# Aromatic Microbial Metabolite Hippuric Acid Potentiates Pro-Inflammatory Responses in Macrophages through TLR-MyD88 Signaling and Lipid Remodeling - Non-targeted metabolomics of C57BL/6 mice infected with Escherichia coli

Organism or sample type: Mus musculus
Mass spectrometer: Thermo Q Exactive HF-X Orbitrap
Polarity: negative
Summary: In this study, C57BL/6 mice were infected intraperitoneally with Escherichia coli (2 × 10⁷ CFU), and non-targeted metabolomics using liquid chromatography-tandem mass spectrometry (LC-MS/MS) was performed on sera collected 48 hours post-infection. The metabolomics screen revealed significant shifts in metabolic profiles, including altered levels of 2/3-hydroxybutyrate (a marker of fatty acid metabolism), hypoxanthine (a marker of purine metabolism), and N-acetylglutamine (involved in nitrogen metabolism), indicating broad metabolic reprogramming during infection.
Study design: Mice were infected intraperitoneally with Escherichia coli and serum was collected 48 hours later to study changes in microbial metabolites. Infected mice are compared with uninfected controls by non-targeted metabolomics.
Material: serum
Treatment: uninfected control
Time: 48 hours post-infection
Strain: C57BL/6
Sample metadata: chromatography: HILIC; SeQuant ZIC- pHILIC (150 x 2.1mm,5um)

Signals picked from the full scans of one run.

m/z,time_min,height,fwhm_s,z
168.0777,7.63,7.0e5,11,-
167.0160,7.63,6.2e5,9,-
224.9798,7.63,4.3e5,7,-
168.0181,7.65,1.8e6,4,-
357.0317,7.67,1.7e6,9,1
76.9701,7.67,1.1e6,7,-
96.9772,7.67,6.2e5,11,-
378.1092,7.67,2.6e5,12,-
157.1234,7.69,2.0e6,6,-
359.0987,7.69,3.0e5,10,-
190.0510,7.69,2.6e5,9,-
222.0984,7.70,3.7e6,4,-
168.0181,7.70,2.4e6,3,1
101.0608,7.70,1.5e6,8,-
124.0152,7.70,9.9e5,7,-
180.0667,7.70,7.6e5,3,-
187.1089,7.70,6.6e5,10,1
189.0030,7.70,4.0e5,10,-
224.0025,7.70,2.1e5,8,-
75.0088,7.72,1.2e6,7,-
336.0470,7.72,8.8e5,13,1
83.7634,7.72,3.2e5,12,-
166.0134,7.72,3.0e5,18,-
83.7642,7.72,2.5e5,13,-
173.0820,7.72,2.3e5,19,-
219.1755,7.74,4.2e6,47,-
245.1144,7.74,6.7e5,9,1
96.9773,7.74,6.4e5,4,-
328.1263,7.74,2.7e5,10,-
185.0126,7.74,2.3e5,9,-
215.0330,7.76,2.7e6,6,-
231.1549,7.76,2.0e6,11,1
160.0980,7.76,6.4e5,10,1
205.1311,7.76,2.9e5,19,-
84.0091,7.78,2.4e6,16,-
101.0244,7.78,1.7e6,12,1
147.0299,7.78,1.5e6,6,-
377.0589,7.78,4.8e5,19,1
130.0509,7.78,2.5e5,12,-
138.0196,7.80,3.0e6,4,-
157.1234,7.80,1.8e6,6,-
76.9701,7.80,1.2e6,16,-
95.9802,7.80,1.0e6,143,-
174.9567,7.80,7.7e5,16,-
146.0823,7.80,5.8e5,13,-
196.0746,7.80,5.1e5,20,-
165.0194,7.80,4.5e5,15,-
413.0717,7.80,2.6e5,9,-
350.2285,7.82,2.3e5,9,1
341.1719,7.84,6.6e5,9,1
154.0180,7.84,4.8e5,12,-
196.0649,7.84,2.9e5,7,-
452.1195,7.84,2.5e5,7,-
245.0433,7.85,4.1e6,9,1
87.0088,7.85,1.3e6,9,-
87.0452,7.85,1.1e6,12,-
246.0573,7.85,6.2e5,8,-
158.1186,7.85,5.9e5,10,-
220.1192,7.85,4.7e5,11,-
238.0253,7.85,3.7e5,7,-
167.0575,7.85,3.5e5,49,-
202.0486,7.85,3.0e5,11,-
210.9317,7.87,8.3e5,8,-
160.0615,7.87,5.1e5,11,-
159.0775,7.87,3.9e5,10,-
189.0905,7.87,3.4e5,8,-
339.1926,7.87,3.0e5,7,-
195.0105,7.87,2.8e5,7,-
272.0544,7.87,2.1e5,8,-
143.1078,7.89,1.9e6,10,-
391.1548,7.89,1.0e6,9,1
97.0043,7.89,9.5e5,7,-
193.0134,7.89,8.7e5,7,-
383.1228,7.89,7.9e5,7,1
354.0321,7.89,6.9e5,9,-
163.0401,7.89,3.5e5,10,-
147.0299,7.91,2.4e6,8,-
115.0764,7.91,1.6e6,116,-
75.0087,7.91,1.1e6,15,-
196.0543,7.91,6.4e5,3,-
338.1109,7.91,6.2e5,8,-
143.1077,7.93,2.3e6,18,-
101.0608,7.93,1.5e6,12,-
114.0308,7.93,1.5e6,12,-
360.0928,7.93,6.1e5,9,-
372.9709,7.93,2.3e5,20,-
138.0196,7.95,3.0e6,19,-
164.0387,7.95,6.7e5,9,-
158.0337,7.95,3.0e5,12,-
258.9211,7.95,2.7e5,23,-
174.9567,7.97,1.3e6,14,-
97.0043,7.97,1.1e6,12,-
315.0809,7.97,8.9e5,10,1
336.8985,7.97,5.4e5,20,1
195.0450,7.97,2.6e5,11,-
147.0299,7.99,2.6e6,5,-
363.0796,7.99,4.6e5,10,-
377.0023,8.00,1.3e6,12,1
337.0629,8.00,1.3e6,9,1
368.1247,8.00,1.2e6,14,1
96.9774,8.00,7.1e5,21,-
395.0127,8.00,4.1e5,14,-
387.0783,8.00,3.3e5,10,-
376.0059,8.00,3.2e5,12,-
454.9798,8.00,2.3e5,11,-
299.0248,8.02,1.1e6,11,1
217.0484,8.02,6.0e5,15,-
384.1198,8.02,3.7e5,9,-
399.0953,8.02,3.4e5,8,-
298.0284,8.02,2.6e5,12,-
274.1047,8.02,2.4e5,10,-
219.0456,8.02,2.1e5,8,-
548.1512,8.02,2.1e5,9,-
191.0198,8.04,4.1e6,21,-
385.1162,8.04,1.6e6,9,1
121.0294,8.04,1.6e6,73,-
371.1368,8.04,7.8e5,8,1
285.0456,8.04,4.9e5,10,-
179.0187,8.04,2.1e5,12,-
363.0231,8.06,2.0e6,10,1
101.0607,8.06,1.5e6,72,-
87.0451,8.06,1.1e6,9,-
332.1254,8.06,6.1e5,9,1
362.0267,8.06,4.6e5,11,-
441.0004,8.06,4.0e5,10,1
285.0616,8.06,3.7e5,10,-
331.1373,8.06,2.1e5,8,-
147.0299,8.08,3.7e6,10,-
102.0560,8.08,1.1e6,55,-
170.9969,8.08,7.1e5,23,-
254.0155,8.08,4.9e5,21,-
416.1426,8.08,4.3e5,26,1
232.9248,8.08,3.8e5,21,-
383.0470,8.08,2.2e5,18,-
381.0847,8.08,2.2e5,10,-
100.9856,8.08,2.2e5,43,-
84.0091,8.10,2.3e6,20,-
194.9059,8.10,1.1e6,19,-
116.9285,8.10,1.0e6,19,-
383.1005,8.10,3.7e5,8,-
154.9474,8.10,3.6e5,15,-
347.0586,8.10,3.0e5,8,-
156.9461,8.10,2.6e5,17,-
129.0193,8.12,3.6e6,14,-
172.9579,8.14,2.1e6,11,-
179.0561,8.14,1.4e6,6,-
175.0247,8.14,1.4e6,7,-
369.1211,8.14,6.3e5,9,1
182.0320,8.14,4.8e5,10,-
93.0346,8.16,3.8e6,17,-
308.0989,8.16,1.3e6,9,1
87.0451,8.16,1.1e6,74,-
95.9801,8.16,1.0e6,6,-
438.9847,8.16,3.2e5,18,1
215.0329,8.19,1.3e6,8,-
320.0923,8.19,3.9e5,9,1
869.8163,8.21,3.1e5,8,-
96.9697,8.23,3.1e6,9,-
966.3522,8.23,7.1e5,12,3
869.6157,8.23,3.5e5,8,-
237.1245,8.25,2.0e6,23,-
121.0294,8.25,1.4e6,7,-
95.9801,8.25,1.0e6,62,-
966.4637,8.25,6.7e5,10,-
966.7975,8.25,5.0e5,12,-
966.2411,8.25,3.8e5,9,1
966.9086,8.25,3.8e5,10,-
869.9163,8.25,3.2e5,14,-
123.9020,8.27,1.5e6,9,-
125.9002,8.27,5.1e5,33,-
84.0091,8.29,2.5e6,6,1
161.0455,8.29,1.5e6,7,-
966.1297,8.29,2.1e5,8,-
147.0298,8.31,3.6e6,9,-
174.0170,8.31,3.0e6,6,-
87.0088,8.31,2.6e6,28,-
174.9566,8.31,1.7e6,19,-
123.9020,8.31,1.4e6,14,-
966.5749,8.31,7.3e5,12,-
869.7165,8.31,3.5e5,12,-
125.8990,8.31,2.9e5,26,-
870.0161,8.31,2.6e5,14,-
96.9774,8.33,6.5e5,110,-
360.0111,8.33,4.8e5,23,-
159.0662,8.33,2.8e5,19,-
361.0075,8.34,2.0e6,22,1
129.0193,8.36,3.5e6,12,-
143.1076,8.36,2.1e6,52,-
282.0336,8.36,7.4e5,12,-
353.0900,8.36,3.6e5,10,-
105.9359,8.36,3.1e5,34,-
353.0730,8.36,2.7e5,9,-
379.0692,8.36,2.6e5,9,-
383.1144,8.36,2.6e5,10,-
119.0349,8.38,3.8e6,6,-
283.0299,8.38,3.3e6,11,1
124.0073,8.38,3.2e6,3,-
245.0126,8.38,2.0e6,9,1
121.0295,8.38,1.5e6,27,-
99.0087,8.38,5.4e5,8,-
83.0138,8.38,4.9e5,6,-
503.2113,8.38,4.3e5,9,-
427.1265,8.38,3.2e5,10,-
227.1038,8.38,2.8e5,14,-
188.0929,8.38,2.5e5,17,-
371.0832,8.38,2.3e5,18,-
180.0594,8.40,1.8e6,6,-
95.0138,8.40,1.4e6,6,-
463.0936,8.40,1.3e6,11,1
445.0829,8.40,9.5e5,12,1
141.0169,8.40,7.9e5,15,-
273.0076,8.40,6.5e5,11,-
416.1790,8.40,4.2e5,9,-
462.0972,8.40,3.3e5,9,-
967.1321,8.40,3.1e5,7,-
79.9573,8.40,2.7e5,4,-
122.0025,8.40,2.5e5,9,-
546.1731,8.42,1.5e6,12,-
288.1202,8.42,9.5e5,8,1
425.1111,8.42,8.6e5,18,1
401.0758,8.42,7.1e5,8,1
363.0745,8.42,6.0e5,13,1
275.0233,8.42,5.3e5,9,-
91.7783,8.42,4.7e5,13,-
277.0330,8.42,3.8e5,12,-
124.0403,8.42,3.2e5,56,-
148.9911,8.42,3.2e5,8,-
132.0665,8.42,2.7e5,9,-
265.1480,8.42,2.6e5,14,-
349.1619,8.42,2.6e5,9,-
424.1149,8.42,2.3e5,18,-
157.1233,8.44,2.0e6,186,-
91.7774,8.44,6.0e5,15,-
153.0168,8.44,4.8e5,13,-
118.9805,8.44,4.0e5,11,-
175.0212,8.44,3.5e5,8,-
307.0843,8.44,2.4e5,11,-
72.9930,8.46,2.0e6,8,-
390.1443,8.46,5.2e5,13,-
595.7720,8.46,4.9e5,8,2
174.8988,8.46,3.5e5,13,-
201.1244,8.46,2.6e5,6,-
381.1016,8.46,2.4e5,10,-
302.1358,8.46,2.3e5,9,-
148.0332,8.46,2.3e5,16,-
123.9953,8.48,4.0e5,4,-
115.0036,8.48,3.9e5,13,-
193.0354,8.48,3.5e5,11,-
172.9008,8.48,3.3e5,15,-
281.0273,8.48,2.1e5,9,-
242.0518,8.49,1.1e6,39,-
99.0087,8.49,9.9e5,28,-
239.1150,8.49,8.2e5,8,-
417.1883,8.49,3.0e5,18,-
175.0203,8.49,2.6e5,4,-
179.0525,8.49,2.3e5,8,-
85.0295,8.51,3.5e6,13,-
75.0087,8.51,1.3e6,19,-
335.0953,8.51,1.2e6,7,-
492.1204,8.51,7.9e5,18,-
303.1249,8.51,6.2e5,9,-
206.0104,8.51,5.1e5,11,-
299.0537,8.51,4.1e5,10,-
81.9530,8.51,3.1e5,7,-
306.1001,8.51,3.0e5,10,-
385.1162,8.51,2.6e5,17,-
218.0105,8.51,2.3e5,18,-
74.0247,8.51,2.2e5,18,-
271.0041,8.53,2.7e6,9,-
126.0113,8.53,2.7e6,4,-
124.0216,8.53,2.8e5,11,-
272.9998,8.53,2.8e5,7,-
72.0091,8.53,2.1e5,8,-
93.0345,8.55,3.6e6,10,-
250.1450,8.55,3.1e5,493,-
521.0336,8.55,2.1e5,10,-
90.9335,8.55,2.1e5,7,-
123.0615,8.57,1.2e6,12,-
177.0404,8.57,3.4e5,11,-
624.0669,8.59,8.3e5,9,-
76.0193,8.59,3.0e5,16,-
166.0512,8.59,2.1e5,421,-
499.0519,8.61,1.8e6,10,-
124.0326,8.61,6.2e5,11,-
874.0966,8.61,3.2e5,8,-
189.0881,8.61,2.8e5,7,-
305.0696,8.61,2.3e5,13,-
106.9808,8.63,6.5e5,12,-
749.0818,8.63,5.7e5,10,-
111.9471,8.64,3.1e6,13,-
318.0960,8.64,2.7e6,11,-
78.9590,8.64,4.7e5,12,-
76.0186,8.64,4.3e5,17,-
250.0214,8.64,2.4e5,10,-
161.0475,8.64,2.1e5,6,-
242.0800,8.66,3.1e6,11,1
171.0064,8.66,2.8e6,11,-
125.0043,8.66,2.4e6,13,-
256.0956,8.66,1.9e6,10,-
197.0220,8.66,1.6e6,9,-
436.1590,8.66,8.6e5,10,1
81.9531,8.66,7.1e5,11,-
80.9652,8.66,4.5e5,16,-
501.0475,8.66,3.1e5,11,-
304.0812,8.66,3.0e5,11,-
285.0165,8.66,3.0e5,18,-
506.1250,8.66,2.9e5,12,-
631.1404,8.66,2.5e5,9,-
328.1167,8.68,1.1e6,10,1
124.0123,8.68,6.9e5,12,-
124.0134,8.68,6.0e5,18,-
226.0487,8.68,5.4e5,8,-
158.1267,8.68,2.2e5,210,-
491.1238,8.68,2.1e5,18,-
85.0295,8.70,4.0e6,4,-
124.0050,8.70,3.8e6,8,-
149.0454,8.70,2.0e6,30,-
124.0183,8.70,1.5e6,7,-
117.0193,8.70,1.1e6,33,-
125.0241,8.70,9.2e5,21,-
124.0117,8.70,7.8e5,12,-
382.0482,8.70,6.0e5,20,-
124.4103,8.70,4.5e5,16,-
123.6062,8.70,4.4e5,16,-
316.1168,8.70,4.2e5,12,-
319.0993,8.70,3.0e5,9,-
75.0087,8.72,1.2e6,15,-
112.0165,8.74,1.3e6,29,-
123.9957,8.74,9.2e5,9,-
353.0960,8.74,3.4e5,9,-
115.0285,8.74,2.6e5,10,-
307.1147,8.76,3.4e5,8,-
97.0294,8.76,3.1e5,13,-
153.0168,8.76,2.9e5,13,-
89.7809,8.76,2.2e5,29,-
131.0348,8.77,3.3e6,26,-
72.9930,8.77,2.9e6,22,-
95.0138,8.77,2.5e6,26,-
387.1653,8.77,6.6e5,6,-
277.0588,8.77,6.4e5,11,-
107.0349,8.77,5.8e5,28,-
120.0382,8.77,2.9e5,8,-
408.1450,8.77,2.7e5,8,-
85.0295,8.79,4.1e6,9,1
180.0594,8.79,2.7e6,26,1
125.0176,8.79,2.4e6,9,-
130.0508,8.79,2.3e6,11,1
125.0241,8.79,9.4e5,11,-
83.0139,8.79,8.1e5,30,-
228.0812,8.79,6.9e5,10,-
98.0069,8.79,4.2e5,8,-
299.0984,8.79,3.1e5,17,-
129.0557,8.79,2.1e5,125,-
76.9700,8.81,8.3e5,22,-
202.0721,8.81,5.8e5,10,-
267.0722,8.81,4.6e5,11,-
225.0616,8.81,4.3e5,28,-
401.0757,8.81,3.8e5,8,-
367.1184,8.81,3.4e5,8,-
277.0331,8.81,2.6e5,16,-
349.1618,8.81,2.4e5,11,-
224.0653,8.81,2.3e5,13,-
382.1040,8.81,2.1e5,29,-
268.1039,8.83,5.0e5,11,-
97.0294,8.83,3.2e5,4,-
392.2013,8.83,3.2e5,8,-
341.1500,8.85,9.0e5,12,-
112.0515,8.85,6.8e5,12,-
261.1317,8.85,4.0e5,8,-
367.0909,8.85,4.0e5,12,-
135.0451,8.85,2.2e5,71,-
129.0192,8.87,3.8e6,4,-
283.1136,8.87,2.4e6,10,1
76.9700,8.87,1.0e6,7,-
309.1093,8.87,1.0e6,10,-
92.0474,8.87,4.6e5,9,-
205.0524,8.87,2.9e5,18,-
520.1569,8.87,2.4e5,10,-
554.1587,8.87,2.2e5,9,-
546.1729,8.89,1.4e6,15,-
555.1548,8.89,4.4e5,11,1
212.0653,8.89,4.0e5,12,-
367.0923,8.89,3.1e5,9,-
307.0843,8.89,2.9e5,12,-
427.0721,8.89,2.1e5,11,-
283.0299,8.91,2.7e6,10,1
174.9566,8.91,2.3e6,11,-
445.0828,8.91,1.5e6,10,1
383.1004,8.91,8.8e5,16,-
463.0938,8.91,5.3e5,8,-
444.0865,8.91,3.8e5,9,-
172.9008,8.91,2.4e5,16,-
152.0440,8.91,2.2e5,11,-
341.1090,8.91,2.2e5,21,-
108.0124,8.92,3.3e6,7,-
116.9285,8.92,2.5e6,22,-
360.0111,8.92,1.2e6,8,-
278.9814,8.92,1.0e6,17,-
261.0381,8.92,1.0e6,13,1
145.0506,8.92,8.4e5,6,-
